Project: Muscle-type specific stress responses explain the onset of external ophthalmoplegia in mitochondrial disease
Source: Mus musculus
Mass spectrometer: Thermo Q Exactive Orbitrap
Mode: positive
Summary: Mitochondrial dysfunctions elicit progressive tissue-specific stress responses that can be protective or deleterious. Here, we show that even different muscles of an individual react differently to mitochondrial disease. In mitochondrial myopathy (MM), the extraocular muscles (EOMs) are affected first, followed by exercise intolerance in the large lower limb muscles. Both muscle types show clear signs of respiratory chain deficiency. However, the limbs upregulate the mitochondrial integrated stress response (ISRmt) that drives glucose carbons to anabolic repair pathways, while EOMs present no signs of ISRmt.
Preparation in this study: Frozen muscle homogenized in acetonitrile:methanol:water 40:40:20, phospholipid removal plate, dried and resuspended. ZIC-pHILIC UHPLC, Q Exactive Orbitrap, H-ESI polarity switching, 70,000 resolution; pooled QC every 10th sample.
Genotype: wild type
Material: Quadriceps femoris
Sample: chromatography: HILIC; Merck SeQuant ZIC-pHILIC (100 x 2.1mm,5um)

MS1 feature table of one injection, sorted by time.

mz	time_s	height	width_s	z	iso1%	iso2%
713.066	548	1.7e5	8	-	-	-
181.038	548	9.7e4	6	-	-	-
429.118	548	9.5e4	11	-	-	-
709.072	548	8.9e4	6	-	-	-
207.098	549	9.1e5	12	-	-	-
238.092	549	7.5e5	11	1	9	-
141.999	549	6.5e5	12	-	-	-
715.063	549	1.4e5	11	-	-	-
407.111	549	8.2e4	9	-	-	-
285.047	549	7.9e4	6	-	-	-
193.082	550	9.7e5	11	-	-	-
261.119	550	6.2e5	11	-	-	-
449.225	550	3.7e5	11	1	25	-
156.102	550	2.4e5	11	-	-	-
418.156	550	1.1e5	11	-	-	-
200.059	550	8.8e4	8	-	-	-
596.216	551	7.7e5	11	1	20	-
137.046	551	7.5e5	9	-	-	-
431.141	551	6.9e5	9	-	-	-
172.116	551	3.3e5	21	-	-	-
277.195	551	2.9e5	11	-	-	-
192.087	551	2.7e5	8	-	-	-
259.093	551	2.2e5	7	-	-	-
227.114	551	9.4e4	12	-	-	-
247.129	553	3.8e5	11	-	-	-
156.587	553	3.8e5	9	-	-	-
312.166	553	3.6e5	14	-	-	-
212.085	553	3.3e5	13	-	-	-
315.158	553	2.9e5	7	-	-	-
158.154	553	2.1e5	13	-	-	-
183.102	553	1.3e5	13	-	-	-
283.140	553	9.4e4	6	-	-	-
59.061	554	8.4e5	14	-	-	-
72.081	554	3.3e5	16	-	-	-
257.153	554	1.7e5	5	-	-	-
222.112	555	7.5e5	23	-	-	-
109.075	555	5.7e5	3	-	-	-
203.091	555	1.8e5	11	-	-	-
407.170	556	5.3e5	8	-	-	-
204.123	556	3.5e5	5	-	-	-
349.117	557	1.5e6	12	1	18	-
100.076	557	7.3e5	12	-	-	-
213.094	557	3.3e5	3	-	-	-
95.060	558	1.8e6	7	-	-	-
184.073	558	8.5e5	6	-	-	-
203.223	558	6.8e5	7	-	-	-
351.158	561	1.1e6	12	-	-	-
263.111	561	1.1e6	26	-	-	-
117.066	562	4.8e5	8	-	-	-
126.103	563	2.1e6	13	-	-	-
121.567	564	2.0e6	12	-	-	-
258.110	564	1.5e6	8	-	-	-
240.831	564	1.2e6	9	-	-	-
81.045	564	1.0e6	15	-	-	-
135.055	564	5.7e5	17	-	-	-
166.097	564	5.3e5	10	-	-	-
60.532	564	4.7e5	14	-	-	-
286.116	565	9.6e5	12	-	-	-
241.157	566	1.8e6	21	-	-	-
150.066	566	5.8e5	8	-	-	-
72.044	566	5.2e5	16	-	-	-
240.732	568	1.6e6	14	-	-	-
150.103	568	9.4e5	9	-	-	-
97.076	568	5.0e5	16	-	-	-
124.087	569	1.8e6	7	-	-	-
81.045	569	1.1e6	16	-	-	-
241.225	570	1.4e6	3	-	-	-
122.070	570	7.6e5	14	-	-	-
241.526	570	7.2e5	13	-	-	-
292.103	570	6.4e5	8	-	-	-
274.092	571	1.3e6	7	-	-	-
453.220	571	6.9e5	15	-	-	-
134.081	572	8.7e5	13	-	-	-
241.167	572	8.5e5	7	-	-	-
225.106	572	3.6e5	5	-	-	-
285.156	573	2.1e6	10	-	-	-
310.113	573	8.3e5	8	-	-	-
59.061	573	7.4e5	10	-	-	-
222.112	573	5.7e5	24	-	-	-
102.091	573	5.4e5	13	-	-	-
195.123	573	4.3e5	8	-	-	-
205.118	575	1.6e6	9	-	-	-
589.298	575	9.3e5	13	-	-	-
251.185	575	4.5e5	24	-	-	-
187.108	575	3.8e5	9	-	-	-
148.097	575	2.7e5	12	-	-	-
56.050	576	8.5e5	8	-	-	-
431.141	576	2.7e5	7	-	-	-
332.147	577	1.3e6	9	1	14	-
274.187	577	3.3e5	9	-	-	-
183.086	577	2.8e5	9	-	-	-
260.172	577	2.1e5	5	-	-	-
117.066	577	1.9e5	8	-	-	-
191.103	578	9.9e5	9	-	-	-
194.118	578	5.7e5	22	-	-	-
189.087	578	3.7e5	10	-	-	-
187.097	578	2.6e5	6	-	-	-
213.094	578	2.2e5	16	-	-	-
260.080	578	1.5e5	8	-	-	-
120.062	579	5.6e5	5	-	-	-
120.070	579	4.1e5	10	-	-	-
299.135	579	2.7e5	9	-	-	-
163.133	579	2.4e5	15	-	-	-
120.030	579	2.0e5	7	-	-	-
385.129	579	1.9e5	9	-	-	-
213.016	579	1.5e5	8	-	-	-
389.104	579	1.2e5	5	-	-	-
346.107	580	6.7e5	13	-	-	-
203.223	580	6.4e5	14	-	-	-
364.117	580	5.9e5	21	-	-	-
84.044	580	3.3e5	10	-	-	-
250.051	580	3.2e5	8	-	-	-
331.153	580	2.8e5	10	-	-	-
448.228	580	1.8e5	10	-	-	-
257.152	580	1.6e5	7	-	-	-
360.224	580	1.5e5	7	-	-	-
176.092	580	1.0e5	8	-	-	-
205.144	580	8.1e4	5	-	-	-
123.055	582	2.0e6	15	-	-	-
121.570	582	1.9e6	6	-	-	-
61.040	582	1.8e6	17	-	-	-
59.061	582	1.5e6	12	-	-	-
239.139	582	1.0e6	21	-	-	-
86.060	582	9.4e5	6	-	-	-
100.076	582	9.3e5	5	-	-	-
129.066	582	9.0e5	7	-	-	-
97.040	582	8.6e5	6	-	-	-
72.081	582	8.2e5	5	-	-	-
88.076	582	6.8e5	6	-	-	-
146.081	582	6.5e5	9	-	-	-
148.043	582	5.2e5	9	-	-	-
113.107	582	5.1e5	6	-	-	-
123.040	582	4.8e5	9	-	-	-
144.982	582	4.6e5	14	-	-	-
138.066	582	3.5e5	16	-	-	-
86.096	582	3.5e5	9	-	-	-
90.091	582	3.3e5	5	-	-	-
115.070	582	2.9e5	7	-	-	-
125.071	582	2.8e5	7	-	-	-
89.071	582	2.5e5	6	-	-	-
117.102	582	2.4e5	13	-	-	-
158.154	582	2.3e5	13	-	-	-
247.129	582	2.2e5	8	-	-	-
146.980	582	2.2e5	8	-	-	-
205.107	582	2.2e5	9	-	-	-
234.077	582	2.1e5	7	-	-	-
100.112	582	2.0e5	7	-	-	-
309.227	582	2.0e5	15	-	-	-
97.076	582	2.0e5	7	-	-	-
115.123	582	2.0e5	15	-	-	-
67.029	582	1.9e5	5	-	-	-
193.134	582	1.8e5	8	-	-	-
296.066	582	1.7e5	6	-	-	-
149.023	582	1.7e5	9	-	-	-
139.018	582	1.7e5	10	-	-	-
136.062	582	1.6e5	7	-	-	-
99.055	582	1.4e5	8	-	-	-
76.039	582	1.4e5	7	-	-	-
101.060	582	1.4e5	8	-	-	-
287.135	582	1.3e5	6	-	-	-
338.182	582	1.2e5	5	-	-	-
199.180	582	1.1e5	5	-	-	-
280.092	583	2.1e5	5	-	-	-
196.170	583	1.3e5	8	-	-	-
177.069	584	1.1e6	12	-	-	-
308.091	584	1.8e5	10	-	-	-
211.119	584	1.5e5	9	-	-	-
155.154	584	1.1e5	5	-	-	-
245.080	585	1.3e6	8	-	-	-
60.081	585	4.3e5	8	-	-	-
183.102	585	1.4e5	10	-	-	-
206.102	585	1.4e5	7	-	-	-
236.149	585	1.1e5	7	-	-	-
366.144	586	8.3e5	9	-	-	-
247.140	586	8.1e5	8	-	-	-
217.107	586	3.5e5	21	-	-	-
225.131	586	3.2e5	23	-	-	-
104.107	587	1.5e6	8	-	-	-
262.103	587	5.3e5	6	-	-	-
362.083	587	4.9e5	7	-	-	-
128.076	587	4.6e5	8	-	-	-
218.109	587	4.3e5	9	-	-	-
446.159	587	4.2e5	8	-	-	-
495.110	587	4.1e5	7	-	-	-
193.144	587	4.1e5	19	-	-	-
308.590	587	3.8e5	5	-	-	-
371.098	587	3.8e5	5	-	-	-
198.097	587	3.3e5	15	-	-	-
114.091	587	3.3e5	7	-	-	-
58.064	587	3.2e5	9	-	-	-
151.097	587	2.7e5	5	-	-	-
491.159	587	2.7e5	7	-	-	-
206.139	587	2.6e5	8	-	-	-
180.087	587	2.1e5	8	-	-	-
189.076	587	2.0e5	7	-	-	-
259.108	589	1.6e6	8	-	-	-
284.107	589	1.4e6	9	-	-	-
58.065	589	7.0e5	7	-	-	-
64.526	589	6.6e5	8	-	-	-
508.139	589	3.9e5	7	-	-	-
71.073	589	3.8e5	7	-	-	-
292.212	589	3.0e5	9	-	-	-
273.119	589	2.9e5	8	-	-	-
139.123	589	2.9e5	17	-	-	-
383.125	589	2.5e5	5	-	-	-
257.669	589	2.2e5	6	-	-	-
125.000	590	1.0e6	7	-	-	-
60.081	590	7.1e5	10	-	-	-
98.984	590	4.2e5	8	-	-	-
283.110	590	3.1e5	8	-	-	-
163.978	590	2.4e5	8	-	-	-
59.073	590	1.9e5	7	-	-	-
332.656	590	1.6e5	6	-	-	-
71.072	590	1.5e5	7	-	-	-
258.092	591	1.5e6	7	-	-	-
257.999	591	7.6e5	8	-	-	-
379.050	591	5.4e5	8	-	-	-
258.132	591	5.4e5	9	-	-	-
174.087	591	3.2e5	7	-	-	-
430.193	592	1.6e6	6	1	20	-
126.016	592	1.6e6	14	-	-	-
698.099	592	1.4e6	8	-	-	-
454.094	592	8.9e5	8	-	-	-
496.112	592	3.7e5	9	-	-	-
634.593	593	1.7e6	9	1	60	-
697.101	593	1.7e6	8	2	51	-
80.964	593	7.0e5	10	-	-	-
798.629	593	6.6e5	6	-	-	-
62.758	593	2.5e5	6	-	-	-
127.019	594	1.7e6	21	-	-	-
688.588	594	4.2e5	7	-	-	-
55.672	594	4.1e5	12	-	-	-
705.614	596	1.3e6	5	2	44	-
295.026	596	1.2e6	10	-	-	-
55.673	596	1.0e6	10	-	-	-
348.070	596	8.7e5	10	-	-	-
69.563	596	6.9e5	7	-	-	-
562.082	597	1.2e6	10	-	-	-
206.048	597	1.1e6	7	-	-	-
437.067	597	8.9e5	10	-	-	-
57.045	597	8.1e5	6	-	-	-
312.053	597	8.0e5	5	-	-	-
768.622	597	7.7e5	9	2	141	-
57.565	597	3.7e5	7	-	-	-
126.059	598	1.1e6	15	-	-	-
590.113	599	9.5e5	6	-	-	-
465.099	600	1.7e6	8	-	-	-
57.045	601	2.1e6	6	-	-	-
763.203	601	1.8e6	7	-	-	-
127.028	602	8.6e5	10	-	-	-
87.055	606	1.0e6	26	-	-	-
781.367	607	2.0e6	7	-	-	-
245.136	607	1.3e6	7	-	-	-
787.424	608	1.0e6	6	-	-	-
115.050	609	1.5e6	12	-	-	-
132.102	611	1.7e6	20	-	-	-
278.146	613	1.8e6	7	-	-	-
433.106	613	1.7e6	9	-	-	-
564.175	613	1.3e6	5	-	-	-
191.066	613	9.0e5	7	-	-	-
233.059	614	1.4e6	9	-	-	-
171.077	615	1.4e6	9	-	-	-
129.066	615	1.2e6	9	-	-	-
293.145	615	7.4e5	5	-	-	-
179.048	616	1.8e6	9	-	-	-
454.160	616	1.7e6	6	-	-	-
57.045	616	1.1e6	5	-	-	-
251.185	616	6.5e5	7	-	-	-
101.071	618	1.4e6	10	-	-	-
343.165	618	1.1e6	14	-	-	-
291.064	618	7.3e5	7	-	-	-
69.045	618	3.4e5	21	-	-	-
132.055	619	1.1e6	8	-	-	-
265.024	619	5.8e5	6	-	-	-
56.050	619	4.4e5	16	-	-	-
377.098	620	1.8e6	7	-	-	-
190.119	620	1.4e6	6	-	-	-
326.108	620	7.6e5	7	-	-	-
120.066	620	5.6e5	21	-	-	-
247.048	620	5.2e5	8	-	-	-
169.060	621	7.6e5	9	-	-	-
242.133	621	4.7e5	10	-	-	-
259.093	621	4.3e5	6	-	-	-
233.077	621	3.7e5	5	-	-	-
266.124	621	3.4e5	5	-	-	-
290.087	621	3.3e5	5	-	-	-
58.065	621	2.0e5	9	-	-	-
288.075	622	6.0e5	19	-	-	-
258.110	622	3.4e5	7	-	-	-
88.076	625	1.2e6	16	-	-	-
123.040	625	3.8e5	7	-	-	-
534.198	626	1.1e6	13	-	-	-
72.044	626	3.4e5	9	-	-	-
102.055	627	2.0e6	9	-	-	-
227.092	627	1.0e6	7	-	-	-
352.128	627	2.6e5	10	-	-	-
410.179	628	2.0e6	9	-	-	-
180.077	628	1.8e6	14	-	-	-
81.045	628	7.4e5	10	-	-	-
138.066	628	5.3e5	13	-	-	-
136.022	628	4.7e5	51	-	-	-
91.688	628	3.1e5	7	-	-	-
57.028	628	2.6e5	12	-	-	-
56.778	629	1.2e6	13	-	-	-
679.326	629	8.1e5	8	-	-	-
439.205	629	7.5e5	19	-	-	-
114.562	629	5.9e5	12	-	-	-
227.477	629	5.5e5	9	-	-	-
227.388	629	4.2e5	14	-	-	-
70.065	629	3.7e5	16	-	-	-
122.071	630	1.3e6	12	-	-	-
497.210	630	1.2e6	9	-	-	-
442.169	630	6.6e5	9	-	-	-
226.750	630	6.5e5	10	-	-	-
211.085	630	4.2e5	14	-	-	-
182.093	630	3.9e5	13	-	-	-
166.098	630	3.7e5	16	-	-	-
136.051	630	3.3e5	10	-	-	-
227.020	631	1.2e6	15	-	-	-
152.082	631	9.2e5	12	-	-	-
81.045	631	6.8e5	6	-	-	-
146.071	631	4.4e5	16	-	-	-
226.840	631	4.1e5	14	-	-	-
82.052	633	1.9e6	15	-	-	-
227.136	633	1.0e6	7	-	-	-
95.060	633	8.6e5	16	-	-	-
228.567	633	5.7e5	10	-	-	-
192.077	633	5.6e5	14	-	-	-
210.106	633	5.4e5	14	-	-	-
87.044	633	4.5e5	9	-	-	-
272.100	633	4.5e5	9	-	-	-
195.088	633	3.1e5	27	-	-	-
227.024	634	1.6e6	13	-	-	-
249.095	634	7.8e5	16	-	-	-
219.098	634	4.6e5	9	-	-	-
94.052	634	3.8e5	10	-	-	-
474.265	634	3.4e5	10	-	-	-
133.083	634	2.4e5	16	-	-	-
124.087	635	3.8e5	26	-	-	-
157.074	635	3.1e5	6	-	-	-
482.198	635	3.0e5	8	-	-	-
198.052	635	2.2e5	5	-	-	-
130.086	636	1.8e5	23	-	-	-
242.077	637	1.6e6	8	-	-	-
86.060	637	6.0e5	22	-	-	-
227.092	637	4.5e5	7	-	-	-
327.166	637	2.3e5	8	-	-	-
183.087	637	2.0e5	8	-	-	-
176.055	638	2.0e6	9	-	-	-
362.086	638	1.1e6	16	1	11	-
203.223	638	1.1e6	22	-	-	-
302.135	638	5.6e5	9	-	-	-
158.045	638	5.0e5	9	-	-	-
348.070	638	3.3e5	29	-	-	-
144.982	638	3.1e5	14	-	-	-
272.172	638	2.7e5	9	-	-	-
102.066	638	2.0e5	9	-	-	-
162.076	640	1.1e6	10	-	-	-
61.040	640	9.7e5	31	-	-	-
249.108	640	5.8e5	10	-	-	-
562.094	640	3.9e5	9	-	-	-
146.118	640	3.3e5	14	-	-	-
148.097	640	3.3e5	10	-	-	-
332.561	640	1.8e5	5	-	-	-
58.065	640	1.7e5	10	-	-	-
146.980	640	1.4e5	27	-	-	-
140.082	640	1.4e5	8	-	-	-
168.077	640	1.1e5	8	-	-	-
111.055	640	9.2e4	10	-	-	-
123.055	641	1.1e6	170	-	-	-
329.174	641	1.7e5	6	-	-	-
88.039	642	1.8e6	12	-	-	-
276.167	642	1.2e6	8	1	13	-
76.041	642	9.9e5	7	-	-	-
448.166	642	8.6e5	8	1	20	-
273.119	642	4.4e5	9	-	-	-
114.091	642	1.6e5	25	-	-	-
158.165	642	9.1e4	28	-	-	-
218.150	643	1.2e6	8	-	-	-
249.637	643	6.4e5	5	-	-	-
211.119	643	5.2e5	10	-	-	-
193.144	643	4.0e5	45	-	-	-
239.081	643	3.5e5	6	-	-	-
180.062	643	3.1e5	8	-	-	-
213.094	643	3.0e5	20	-	-	-
150.076	643	2.5e5	18	-	-	-
144.066	643	2.1e5	14	-	-	-
161.129	643	2.0e5	7	-	-	-
309.129	643	1.9e5	9	-	-	-
177.062	643	1.9e5	9	-	-	-
136.062	643	1.9e5	44	-	-	-
215.223	643	1.9e5	10	-	-	-
291.640	643	1.8e5	8	-	-	-
201.054	643	1.8e5	7	-	-	-
132.087	643	1.8e5	6	-	-	-
158.081	643	1.8e5	14	-	-	-
209.154	643	1.8e5	14	-	-	-
133.061	643	1.7e5	15	-	-	-
156.084	643	1.6e5	10	-	-	-
205.144	643	1.6e5	12	-	-	-
